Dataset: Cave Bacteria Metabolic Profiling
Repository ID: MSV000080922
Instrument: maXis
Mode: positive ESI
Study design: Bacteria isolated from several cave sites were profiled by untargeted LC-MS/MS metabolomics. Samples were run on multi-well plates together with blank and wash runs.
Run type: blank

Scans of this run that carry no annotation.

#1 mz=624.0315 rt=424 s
Ion m/z:
477.9869 540.0039 622.0287
abundance:
4 11 100

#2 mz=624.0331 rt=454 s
Ion m/z:
477.9869 540.0059 558.0129 622.0287
abundance:
5 14 5 100

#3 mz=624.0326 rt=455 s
Ion m/z:
477.9877 540.0046 558.0144 622.0283
abundance:
6 15 5 100

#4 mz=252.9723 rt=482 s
Ion m/z:
93.0691 115.9632 117.9602 119.9547 125.9561 126.9672 133.9703 135.9715 137.0983 137.8843 170.9573 192.8761 204.9207 229.8629
abundance:
5 100 63 11 5 8 7 6 5 7 6 5 6 5

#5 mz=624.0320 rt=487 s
Ion m/z:
477.9884 540.0046 558.0147 622.0287
abundance:
5 13 4 100

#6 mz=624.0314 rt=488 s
Ion m/z:
477.9880 540.0045 558.0143 622.0292
abundance:
5 12 4 100

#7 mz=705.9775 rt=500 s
Ion m/z:
121.0829 373.2233 377.1891 398.2562 403.1740 427.7197 484.1554 516.8359 602.0169 619.9639 622.0284 644.0084 678.7812 705.9792
abundance:
13 15 13 16 15 13 15 14 28 14 16 100 14 14

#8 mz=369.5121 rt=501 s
Ion m/z:
100.9735 229.9200 247.9299 249.0929 268.9216 269.9287 279.9803 304.0800 316.9411 321.0852 327.7686 341.2411 353.9518 355.9484
abundance:
57 100 65 70 56 56 65 52 56 54 51 85 55 57

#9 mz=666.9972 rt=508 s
Ion m/z:
334.1476 339.0708 352.2823 369.7601 416.1570 475.9764 476.0041 485.3153 540.0068 580.6139 587.7050 602.0150 622.0250 623.0304
abundance:
11 11 11 12 12 11 16 12 13 11 11 29 100 35

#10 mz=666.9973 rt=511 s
Ion m/z:
133.0584 146.0690 226.1311 351.1452 423.6965 424.8593 447.4822 453.1005 533.2965 540.0116 547.8075 602.0208 622.0295 623.0385
abundance:
8 9 8 8 10 9 9 8 9 22 8 12 100 25

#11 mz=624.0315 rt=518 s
Ion m/z:
477.9880 540.0041 622.0286
abundance:
5 11 100

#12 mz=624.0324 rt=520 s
Ion m/z:
477.9873 540.0042 622.0286
abundance:
5 13 100

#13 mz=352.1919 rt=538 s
Ion m/z:
211.0168 211.9571 227.0108 229.0293 241.0268 265.0648 267.0803 281.0633 285.0885 308.1105 311.0668 329.0772 338.9557 339.6784
abundance:
31 15 18 19 14 21 31 28 100 15 19 23 16 14

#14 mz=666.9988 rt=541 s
Ion m/z:
204.9747 219.0564 353.8955 375.9469 393.9729 414.9572 455.9894 539.8047 540.0062 576.0769 602.0214 622.0258 623.0302 624.0386
abundance:
6 6 6 6 6 8 6 6 22 5 10 100 15 8

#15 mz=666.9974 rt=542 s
Ion m/z:
145.0209 341.2407 388.0638 436.7572 458.1108 497.0105 530.9849 540.0098 583.0297 602.0199 620.2306 622.0258 622.1119 623.0267
abundance:
6 5 5 4 7 5 5 10 6 8 5 100 5 11

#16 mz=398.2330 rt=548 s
Ion m/z:
113.9637 115.9590 133.9681 247.9318 269.9357 290.9239 295.9712 311.9419 316.9816 355.9480 373.9642 375.9558 393.9687 395.9616
abundance:
9 100 23 12 7 12 7 10 10 8 9 8 9 7

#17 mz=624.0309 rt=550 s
Ion m/z:
477.9869 540.0039 622.0291
abundance:
5 12 100

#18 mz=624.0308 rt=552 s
Ion m/z:
477.9883 540.0043 558.0154 622.0290
abundance:
5 11 4 100

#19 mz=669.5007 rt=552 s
Ion m/z:
187.1495 286.9924 342.2475 352.0282 540.0024 558.0054 602.0143 608.4850 622.0280 622.1082 622.1826 623.0303 623.1498 624.0244
abundance:
9 9 10 9 22 8 12 9 100 16 9 26 9 9

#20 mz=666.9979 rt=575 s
Ion m/z:
110.0762 229.1521 234.1074 263.1464 291.9401 311.7007 313.2045 413.9664 443.1446 540.0150 602.0299 622.0256 623.0200 623.1082
abundance:
15 12 12 13 13 15 18 13 13 13 14 100 24 13

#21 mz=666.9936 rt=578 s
Ion m/z:
129.0995 143.1218 199.1037 339.2353 457.7708 475.9834 559.0251 572.0146 598.3634 602.0090 622.0279 622.2428 623.0352 637.3720
abundance:
8 9 9 8 8 8 7 8 8 12 100 8 19 7

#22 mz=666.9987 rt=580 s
Ion m/z:
136.0790 187.0056 239.9649 358.9619 372.0646 386.2494 417.2199 447.2551 529.7128 539.9980 622.0272 622.1496 623.0253 654.2792
abundance:
11 11 12 11 11 11 12 11 12 17 100 14 38 11

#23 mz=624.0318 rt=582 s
Ion m/z:
477.9875 540.0046 558.0148 622.0286
abundance:
5 14 5 100

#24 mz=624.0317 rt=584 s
Ion m/z:
477.9882 540.0042 558.0139 622.0289
abundance:
6 13 4 100

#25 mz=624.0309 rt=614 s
Ion m/z:
475.9912 477.9875 540.0054 558.0148 622.0289
abundance:
4 7 15 5 100

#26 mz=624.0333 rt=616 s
Ion m/z:
455.9844 477.9877 540.0046 558.0157 622.0289
abundance:
4 6 13 6 100

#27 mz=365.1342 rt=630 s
Ion m/z:
108.0875 125.0588 131.0461 149.0219 163.0775 163.1435 180.9824 184.1759 191.0723 243.1079 301.1859 305.2529 349.3174 365.1341
abundance:
10 10 12 10 10 10 10 10 10 13 11 10 11 100

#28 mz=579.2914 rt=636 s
Ion m/z:
191.0723 263.2369 277.1334 277.2052 295.2167 299.1610 301.1405 301.1909 302.1429 323.2516 325.2007 327.2270 345.2448 579.2974
abundance:
8 9 8 23 9 14 100 9 33 16 8 23 11 10

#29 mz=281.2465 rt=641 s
Ion m/z:
95.0818 97.1038 107.0840 109.1025 121.0308 134.1049 149.0231 150.0284 151.0264 152.0385 163.1467 181.1038 219.1271 231.8868
abundance:
15 22 12 13 29 20 100 21 13 14 18 13 12 12

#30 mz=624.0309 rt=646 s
Ion m/z:
477.9876 540.0044 622.0282
abundance:
5 11 100

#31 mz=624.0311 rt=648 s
Ion m/z:
477.9872 540.0038 558.0150 622.0282
abundance:
6 13 4 100

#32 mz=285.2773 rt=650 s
Ion m/z:
119.0854 122.1042 131.0857 157.0995 159.0800 159.1145 183.1145 185.1306 187.1453 201.1248 229.1588 242.1665 243.1702 283.2031
abundance:
83 53 74 69 100 95 52 64 73 84 70 58 56 97

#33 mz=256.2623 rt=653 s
Ion m/z:
62.9638 107.0874 111.0836 121.1003 122.1042 124.1133 139.1474 155.0887 157.0993 175.0732 186.1907 201.1224 254.1889 256.2626
abundance:
7 7 7 6 7 6 6 7 10 6 7 6 12 100

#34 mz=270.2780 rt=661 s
Ion m/z:
107.0857 111.0784 119.0869 121.1003 129.0714 133.1000 135.0798 145.0974 159.1168 162.1017 163.1100 201.1630 258.1953 270.2769
abundance:
47 69 44 46 78 46 69 60 61 48 61 62 62 100

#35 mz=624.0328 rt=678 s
Ion m/z:
477.9894 540.0054 558.0142 622.0283
abundance:
6 12 6 100

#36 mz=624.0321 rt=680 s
Ion m/z:
393.9697 477.9886 540.0057 558.0159 622.0288 624.0327
abundance:
5 6 16 7 100 5

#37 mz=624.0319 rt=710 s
Ion m/z:
393.9694 477.9882 540.0051 558.0154 622.0290
abundance:
5 6 14 5 100

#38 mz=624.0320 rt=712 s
Ion m/z:
477.9893 540.0048 558.0157 622.0291
abundance:
6 14 5 100

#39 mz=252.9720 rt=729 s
Ion m/z:
97.9633 103.0534 110.0696 115.9616 116.9618 117.9583 118.9635 119.9562 133.9702 135.9754 142.0773 150.9302 188.0644 251.0864
abundance:
13 9 20 100 16 69 15 14 14 10 10 10 10 12

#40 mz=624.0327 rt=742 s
Ion m/z:
477.9887 540.0040 558.0136 622.0289
abundance:
5 11 5 100

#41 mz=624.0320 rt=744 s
Ion m/z:
477.9878 540.0048 558.0144 622.0287
abundance:
5 13 5 100

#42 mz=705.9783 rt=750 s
Ion m/z:
147.0434 155.0755 332.6554 337.1989 337.9769 338.6788 383.8892 426.9920 529.3007 585.2636 622.0300 644.0087 647.0735 705.9736
abundance:
13 11 14 11 11 12 11 11 11 14 14 100 29 17

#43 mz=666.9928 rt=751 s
Ion m/z:
129.1064 146.0640 202.0399 212.1364 228.0011 374.9761 432.0591 477.9858 539.9980 571.1873 602.0248 603.0253 622.0291 623.0274
abundance:
21 12 14 16 14 12 12 17 17 15 23 17 100 28

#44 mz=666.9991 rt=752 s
Ion m/z:
149.8819 161.0050 220.0931 313.0109 313.6724 337.1807 365.1947 415.9618 477.9902 540.0058 587.3428 602.0251 622.0229 623.0218
abundance:
8 9 7 8 8 8 8 8 8 16 7 8 100 23

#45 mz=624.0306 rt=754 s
Ion m/z:
477.9869 540.0052 558.0160 622.0286
abundance:
5 11 4 100

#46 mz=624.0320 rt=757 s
Ion m/z:
477.9871 540.0042 622.0294
abundance:
5 13 100

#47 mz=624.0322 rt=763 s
Ion m/z:
477.9879 540.0046 622.0292
abundance:
5 12 100

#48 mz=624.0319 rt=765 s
Ion m/z:
477.9888 540.0044 622.0291
abundance:
4 11 100

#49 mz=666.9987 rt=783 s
Ion m/z:
331.2249 457.9762 475.9195 475.9825 477.9911 540.0034 622.0256 622.1176 623.0278
abundance:
4 5 4 5 6 15 100 6 16

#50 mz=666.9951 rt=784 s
Ion m/z:
357.1974 477.9849 520.0012 540.0060 558.0096 558.0244 582.0066 621.8801 622.0271 623.0336 639.9841
abundance:
4 5 4 14 4 4 5 5 100 21 4

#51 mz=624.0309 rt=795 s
Ion m/z:
477.9879 540.0041 622.0286
abundance:
5 13 100

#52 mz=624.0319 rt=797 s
Ion m/z:
477.9872 540.0046 558.0154 622.0284
abundance:
5 13 4 100

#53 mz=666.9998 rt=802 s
Ion m/z:
255.0485 272.9448 290.0108 296.1290 425.6664 445.4573 479.0048 497.2587 519.9901 527.2037 535.1015 540.0109 622.0266 623.0240
abundance:
7 7 8 8 8 8 7 9 7 7 9 10 100 21

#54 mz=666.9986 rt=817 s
Ion m/z:
110.0762 245.1065 302.9544 309.9344 327.1677 329.1806 423.2503 424.2323 427.2304 435.1926 449.0768 540.0034 622.0277 623.0242
abundance:
14 13 12 13 12 12 12 13 15 15 15 18 100 24

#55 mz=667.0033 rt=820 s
Ion m/z:
167.1590 264.9941 277.0521 303.0722 310.0956 352.8531 414.9551 469.2266 540.0043 542.2341 604.0562 622.0234 623.0378 624.0358
abundance:
10 10 13 10 11 10 11 16 23 10 10 100 20 11

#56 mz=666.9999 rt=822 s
Ion m/z:
138.0127 204.8979 232.0013 327.1822 341.1198 373.0966 414.0953 415.9565 432.8944 539.9938 602.0351 621.6873 622.0259 623.0194
abundance:
11 16 11 13 11 12 11 16 12 11 13 11 100 17

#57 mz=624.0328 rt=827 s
Ion m/z:
477.9875 540.0051 622.0287
abundance:
5 12 100

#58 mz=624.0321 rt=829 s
Ion m/z:
475.9919 477.9884 540.0046 558.0153 622.0285
abundance:
4 7 14 4 100

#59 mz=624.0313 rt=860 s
Ion m/z:
477.9879 540.0052 558.0149 622.0288
abundance:
5 12 4 100

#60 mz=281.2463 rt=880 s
Ion m/z:
100.0786 107.0839 117.0681 120.0876 121.0287 135.1208 147.1222 149.0228 150.0275 159.1198 161.1312 165.1331 219.1506 245.2247
abundance:
7 12 10 7 11 8 11 100 20 7 9 8 8 7

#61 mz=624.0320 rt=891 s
Ion m/z:
477.9866 540.0046 622.0289
abundance:
4 12 100

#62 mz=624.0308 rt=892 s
Ion m/z:
477.9879 540.0051 622.0286
abundance:
5 13 100

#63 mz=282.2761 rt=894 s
Ion m/z:
128.0595 135.1184 143.0867 149.0272 173.1287 175.1119 189.1261 199.1120 199.1482 211.1532 225.1686 242.1615 243.1683 267.2136
abundance:
54 76 90 66 61 60 75 62 61 67 66 71 83 100

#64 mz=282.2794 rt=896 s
Ion m/z:
107.0818 109.1049 143.0818 149.0240 150.0285 157.0992 161.0999 163.1095 177.1241 183.1157 197.1327 199.1120 201.1279 215.1762
abundance:
67 77 78 71 66 62 68 69 88 84 71 75 100 63

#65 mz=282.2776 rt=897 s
Ion m/z:
109.1015 119.0825 123.1145 135.1135 149.1348 163.1098 177.1248 181.1009 187.1467 197.0931 201.1263 225.1537 243.1736 267.2150
abundance:
71 81 89 97 83 63 58 100 67 62 64 70 78 83

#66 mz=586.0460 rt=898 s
Ion m/z:
133.0810 182.9771 281.1496 287.2331 302.2108 311.1778 313.2711 393.9631 475.9917 537.9974 558.0149 558.1150 559.0160 571.4153
abundance:
12 13 12 11 12 12 13 16 17 15 100 15 20 12

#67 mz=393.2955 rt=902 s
Ion m/z:
149.0224 150.0265 151.0257 180.0475 226.2158 379.2662 393.2973
abundance:
100 22 6 6 4 5 6

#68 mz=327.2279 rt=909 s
Ion m/z:
111.1215 117.0638 120.0876 125.0987 147.0459 153.1262 217.1102 225.2155 240.0972 270.1182 271.2039 325.1539 325.2372 327.2268
abundance:
11 12 10 10 12 10 10 12 10 10 10 11 10 100

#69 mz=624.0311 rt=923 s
Ion m/z:
455.9863 477.9892 540.0065 558.0164 622.0294
abundance:
4 5 12 5 100

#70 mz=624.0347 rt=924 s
Ion m/z:
393.9707 475.9933 477.9903 540.0046 558.0161 622.0286
abundance:
5 4 5 16 5 100

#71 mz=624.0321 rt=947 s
Ion m/z:
393.9702 477.9886 540.0053 558.0168 622.0285
abundance:
5 5 15 5 100

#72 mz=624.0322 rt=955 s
Ion m/z:
477.9885 540.0058 558.0142 622.0294
abundance:
7 13 5 100

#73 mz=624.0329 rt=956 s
Ion m/z:
477.9880 540.0053 558.0148 622.0292
abundance:
6 14 5 100

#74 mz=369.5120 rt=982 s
Ion m/z:
100.9690 120.9758 165.0404 188.9623 247.9332 267.1030 271.9288 280.9732 285.1202 303.1301 313.9366 331.9538 342.2367 355.9550
abundance:
100 47 52 51 59 58 82 68 57 88 63 59 54 55

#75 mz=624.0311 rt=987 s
Ion m/z:
477.9887 540.0046 622.0291
abundance:
6 12 100

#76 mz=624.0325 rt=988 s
Ion m/z:
477.9876 540.0046 558.0153 622.0287
abundance:
5 14 4 100

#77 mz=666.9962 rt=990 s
Ion m/z:
152.0704 158.9286 188.0073 327.8118 401.1693 433.4199 437.1108 447.1752 469.7263 540.0046 602.0264 622.0280 623.0312 654.9912
abundance:
9 11 9 9 17 9 10 10 9 9 15 100 17 9

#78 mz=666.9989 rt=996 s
Ion m/z:
147.0784 192.9507 212.1453 374.2070 404.3885 415.9743 456.9504 540.0001 563.0602 602.0269 622.0243 623.0342 624.0215 660.1929
abundance:
6 6 6 6 6 7 6 19 6 8 100 36 12 6

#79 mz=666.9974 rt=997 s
Ion m/z:
153.0598 162.0687 171.1115 265.0847 267.1275 301.9451 372.0376 440.1080 461.8242 540.0042 602.0353 621.6972 622.0266 623.0272
abundance:
6 6 6 6 6 6 6 6 7 16 8 7 100 14

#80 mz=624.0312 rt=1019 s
Ion m/z:
477.9878 540.0049 558.0146 622.0289
abundance:
5 11 4 100

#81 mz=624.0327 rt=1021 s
Ion m/z:
477.9874 540.0044 622.0288
abundance:
5 11 100

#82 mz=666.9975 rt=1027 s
Ion m/z:
108.9882 289.9532 419.8587 463.1020 476.0019 477.9886 510.6630 519.9990 539.9994 558.0048 582.0125 602.0235 622.0251 623.0328
abundance:
6 6 7 5 6 7 5 5 11 6 5 6 100 15

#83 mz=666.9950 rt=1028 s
Ion m/z:
319.0498 343.1968 354.0000 372.6625 393.9633 435.9681 477.9872 480.3093 499.3085 540.0074 622.0242 622.0988 623.0288 623.1109
abundance:
10 5 5 5 8 5 14 5 5 13 100 6 9 5

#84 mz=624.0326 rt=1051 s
Ion m/z:
477.9886 540.0045 558.0142 622.0291
abundance:
6 11 4 100

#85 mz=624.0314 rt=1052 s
Ion m/z:
477.9882 540.0047 622.0290
abundance:
6 14 100

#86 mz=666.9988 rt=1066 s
Ion m/z:
143.0837 187.0952 237.2046 243.1065 246.9679 258.8625 280.0909 387.1756 390.7430 415.9782 477.9818 622.0248 623.0195 624.0319
abundance:
11 12 11 11 12 11 11 15 13 17 12 100 14 12

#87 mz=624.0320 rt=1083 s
Ion m/z:
477.9879 540.0046 558.0143 622.0291
abundance:
6 13 5 100

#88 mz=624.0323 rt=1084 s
Ion m/z:
477.9885 540.0053 558.0142 622.0292
abundance:
5 13 5 100

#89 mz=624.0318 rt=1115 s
Ion m/z:
477.9879 540.0045 558.0156 622.0285
abundance:
6 15 5 100

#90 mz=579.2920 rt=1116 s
Ion m/z:
189.0744 274.1481 277.2165 301.1388 302.1427 303.1436 303.1907 327.2338 350.2219 365.1380 381.3310 388.0522 512.3222 536.0447
abundance:
7 7 8 100 40 19 6 11 6 6 6 6 6 6

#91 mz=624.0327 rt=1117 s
Ion m/z:
475.9918 477.9890 540.0053 558.0132 622.0286
abundance:
4 5 13 4 100
